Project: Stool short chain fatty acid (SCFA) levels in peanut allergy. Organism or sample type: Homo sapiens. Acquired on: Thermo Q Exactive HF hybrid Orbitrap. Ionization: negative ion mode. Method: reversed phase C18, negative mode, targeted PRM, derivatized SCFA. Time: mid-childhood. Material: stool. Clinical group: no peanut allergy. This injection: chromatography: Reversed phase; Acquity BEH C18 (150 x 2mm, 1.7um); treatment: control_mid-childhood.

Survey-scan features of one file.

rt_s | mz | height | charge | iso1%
518 | 425.0807 | 1.0e4 | - | -
518 | 234.1583 | 8.1e3 | - | -
518 | 196.8851 | 6.3e3 | - | -
518 | 423.0836 | 2.7e4 | - | -
518 | 346.1373 | 1.6e4 | - | -
518 | 373.1565 | 1.2e4 | - | -
518 | 373.0911 | 1.1e4 | - | -
518 | 455.0943 | 7.2e3 | - | -
518 | 294.1102 | 6.6e3 | - | -
518 | 194.0568 | 6.5e3 | - | -
519 | 380.2380 | 6.9e3 | - | -
519 | 292.0114 | 5.7e3 | - | -
519 | 259.8564 | 5.7e3 | - | -
519 | 168.9805 | 6.1e3 | - | -
519 | 257.9194 | 6.6e3 | - | -
519 | 256.8900 | 6.5e3 | - | -
519 | 325.0972 | 6.3e3 | - | -
519 | 207.9842 | 5.9e3 | - | -
519 | 427.0419 | 5.6e3 | - | -
519 | 348.1345 | 5.6e3 | - | -
520 | 185.0028 | 6.1e3 | - | -
520 | 241.1327 | 8.1e3 | - | -
520 | 170.9869 | 8.9e3 | - | -
520 | 230.9091 | 7.0e3 | - | -
521 | 269.0259 | 6.0e3 | - | -
521 | 215.0136 | 5.6e3 | - | -
521 | 393.0202 | 5.5e3 | - | -
521 | 203.0136 | 1.2e4 | - | -
521 | 417.1174 | 1.1e4 | - | -
521 | 216.0131 | 7.8e3 | - | -
521 | 226.8999 | 5.7e3 | - | -
521 | 268.9862 | 2.2e4 | - | -
521 | 172.8297 | 9.9e3 | - | -
521 | 318.8755 | 6.6e3 | - | -
521 | 195.0026 | 5.5e3 | - | -
521 | 372.1210 | 9.3e3 | - | -
521 | 170.9866 | 8.4e3 | - | -
522 | 198.0931 | 1.8e4 | - | -
522 | 186.8877 | 6.2e3 | - | -
522 | 429.8606 | 6.0e3 | - | -
522 | 301.0322 | 6.6e3 | - | -
523 | 170.8327 | 1.9e4 | - | -
523 | 219.8626 | 8.8e3 | - | -
523 | 208.0727 | 8.2e3 | - | -
523 | 174.9971 | 7.3e3 | - | -
523 | 325.9017 | 6.3e3 | - | -
523 | 154.8978 | 6.0e3 | - | -
523 | 207.8779 | 5.8e3 | - | -
523 | 253.0309 | 6.8e3 | - | -
523 | 217.1638 | 6.7e3 | - | -
523 | 310.0688 | 6.1e3 | - | -
523 | 217.0294 | 6.0e3 | - | -
523 | 171.1022 | 5.7e3 | - | -
523 | 189.8704 | 5.6e3 | - | -
524 | 185.0274 | 5.6e3 | - | -
524 | 305.9183 | 5.5e3 | - | -
524 | 190.9933 | 1.1e4 | - | -
524 | 260.9971 | 7.2e3 | - | -
524 | 386.9909 | 6.6e3 | - | -
524 | 311.0168 | 5.9e3 | - | -
524 | 327.9926 | 5.7e3 | - | -
524 | 362.8763 | 1.3e4 | - | -
524 | 306.9827 | 1.2e4 | - | -
524 | 316.9871 | 8.0e3 | - | -
524 | 346.9981 | 6.8e3 | - | -
524 | 209.9198 | 6.7e3 | - | -
524 | 174.9968 | 6.6e3 | - | -
524 | 403.8792 | 6.8e3 | - | -
524 | 310.9969 | 6.1e3 | - | -
524 | 190.9471 | 5.5e3 | - | -
525 | 305.0074 | 1.7e4 | - | -
525 | 266.9903 | 7.2e3 | - | -
525 | 292.9095 | 5.5e3 | - | -
525 | 355.0041 | 6.4e3 | - | -
525 | 289.9374 | 6.3e3 | - | -
525 | 152.9777 | 6.0e3 | - | -
525 | 207.0084 | 5.5e3 | - | -
526 | 311.8340 | 8.8e3 | - | -
526 | 253.1086 | 7.3e3 | - | -
526 | 175.9682 | 6.5e3 | - | -
526 | 235.9899 | 1.5e4 | - | -
526 | 364.8786 | 6.2e3 | - | -
526 | 242.8749 | 6.1e3 | - | -
526 | 397.0314 | 6.0e3 | - | -
526 | 356.1121 | 1.1e4 | - | -
526 | 226.9276 | 6.2e3 | - | -
527 | 190.9934 | 1.6e4 | - | -
527 | 207.0050 | 5.8e3 | - | -
527 | 164.9963 | 6.3e3 | - | -
527 | 254.9173 | 5.5e3 | - | -
527 | 271.0618 | 1.7e4 | - | -
527 | 204.9892 | 6.5e3 | - | -
527 | 207.0510 | 6.4e3 | - | -
527 | 269.0023 | 6.3e3 | - | -
527 | 329.0437 | 5.8e3 | - | -
527 | 351.1933 | 3.0e4 | 1 | 23
527 | 170.9870 | 1.3e4 | - | -
527 | 317.8309 | 8.1e3 | - | -
527 | 278.9904 | 6.3e3 | - | -
528 | 183.0056 | 7.8e3 | - | -
528 | 257.0022 | 7.6e3 | - | -
528 | 275.9066 | 6.9e3 | - | -
528 | 222.8993 | 6.8e3 | - | -
528 | 436.8780 | 6.2e3 | - | -
528 | 190.9470 | 5.9e3 | - | -
528 | 262.9927 | 2.6e4 | - | -
528 | 365.7719 | 2.3e4 | - | -
528 | 305.1876 | 1.2e4 | - | -
528 | 463.1231 | 6.9e3 | - | -
528 | 322.8874 | 6.8e3 | - | -
528 | 345.0186 | 6.1e3 | - | -
528 | 491.1854 | 1.6e4 | 1 | 37
528 | 445.1487 | 1.0e4 | - | -
528 | 473.2190 | 9.0e3 | - | -
528 | 225.9159 | 7.0e3 | - | -
528 | 307.8755 | 6.5e3 | - | -
529 | 181.9736 | 1.6e4 | - | -
529 | 415.1019 | 8.3e3 | - | -
529 | 197.8077 | 2.8e4 | - | -
529 | 254.9900 | 7.6e3 | - | -
529 | 161.9130 | 5.9e3 | - | -
529 | 455.2192 | 6.2e3 | - | -
529 | 482.2381 | 5.6e3 | - | -
529 | 419.2423 | 1.2e4 | - | -
529 | 304.9179 | 7.7e3 | - | -
529 | 325.9017 | 6.4e3 | - | -
530 | 330.8999 | 8.7e3 | - | -
530 | 387.0105 | 6.4e3 | - | -
530 | 367.7694 | 5.9e3 | - | -
530 | 154.8978 | 5.8e3 | - | -
530 | 180.8121 | 5.6e3 | - | -
530 | 182.9769 | 8.0e3 | - | -
530 | 363.0093 | 7.0e3 | - | -
530 | 174.9982 | 6.9e3 | - | -
530 | 286.9128 | 6.9e3 | - | -
530 | 226.9008 | 6.1e3 | - | -
530 | 385.0316 | 5.8e3 | - | -
530 | 314.8747 | 6.0e3 | - | -
530 | 318.8755 | 5.5e3 | - | -
530 | 369.9477 | 7.1e3 | - | -
530 | 235.0037 | 6.8e3 | - | -
531 | 329.0073 | 6.4e3 | - | -
531 | 170.9869 | 1.1e4 | - | -
531 | 301.0322 | 6.0e3 | - | -
531 | 229.9373 | 5.8e3 | - | -
531 | 356.0240 | 6.0e3 | - | -
531 | 403.8792 | 5.9e3 | - | -
531 | 175.9682 | 5.9e3 | - | -
532 | 189.8887 | 6.6e3 | - | -
532 | 160.9821 | 6.6e3 | - | -
532 | 207.0049 | 6.4e3 | - | -
532 | 333.0386 | 8.0e3 | - | -
532 | 229.9941 | 7.8e3 | - | -
532 | 159.0656 | 5.8e3 | - | -
533 | 256.9858 | 7.1e3 | - | -
533 | 436.8780 | 6.1e3 | - | -
533 | 155.8649 | 6.0e3 | - | -
533 | 247.9240 | 9.6e3 | - | -
533 | 379.0043 | 8.4e3 | - | -
533 | 312.9735 | 7.6e3 | - | -
533 | 405.0179 | 7.4e3 | - | -
533 | 312.0667 | 6.1e3 | - | -
533 | 183.0062 | 5.6e3 | - | -
533 | 168.0297 | 5.5e3 | - | -
533 | 303.0741 | 9.5e3 | - | -
534 | 333.8989 | 7.2e3 | - | -
534 | 217.1637 | 7.1e3 | - | -
534 | 196.8851 | 6.7e3 | - | -
534 | 159.1020 | 8.7e3 | - | -
534 | 170.9869 | 1.2e4 | - | -
535 | 222.9111 | 8.0e3 | - | -
535 | 288.9371 | 5.7e3 | - | -
535 | 185.0028 | 5.5e3 | - | -
535 | 439.0962 | 9.4e3 | - | -
535 | 469.1098 | 7.4e3 | - | -
535 | 263.0154 | 7.0e3 | - | -
535 | 314.8747 | 6.2e3 | - | -
535 | 235.9900 | 1.5e4 | - | -
535 | 304.9179 | 6.7e3 | - | -
535 | 289.9373 | 5.5e3 | - | -
536 | 464.1180 | 1.6e4 | - | -
536 | 277.0119 | 7.4e3 | - | -
536 | 174.9971 | 6.8e3 | - | -
536 | 437.0991 | 2.7e4 | 1 | 22
536 | 256.8899 | 6.6e3 | - | -
536 | 237.0769 | 5.8e3 | - | -
536 | 166.9262 | 1.2e4 | - | -
536 | 174.9968 | 7.6e3 | - | -
536 | 356.0240 | 7.2e3 | - | -
536 | 173.0814 | 6.4e3 | - | -
537 | 286.9127 | 6.4e3 | - | -
537 | 200.9193 | 6.7e3 | - | -
537 | 265.8904 | 1.3e4 | - | -
537 | 364.8786 | 6.4e3 | - | -
537 | 175.9682 | 5.7e3 | - | -
538 | 237.1109 | 1.1e4 | - | -
538 | 334.1028 | 8.1e3 | - | -
538 | 333.8989 | 6.2e3 | - | -
538 | 302.0919 | 9.8e3 | - | -
538 | 242.8749 | 6.7e3 | - | -
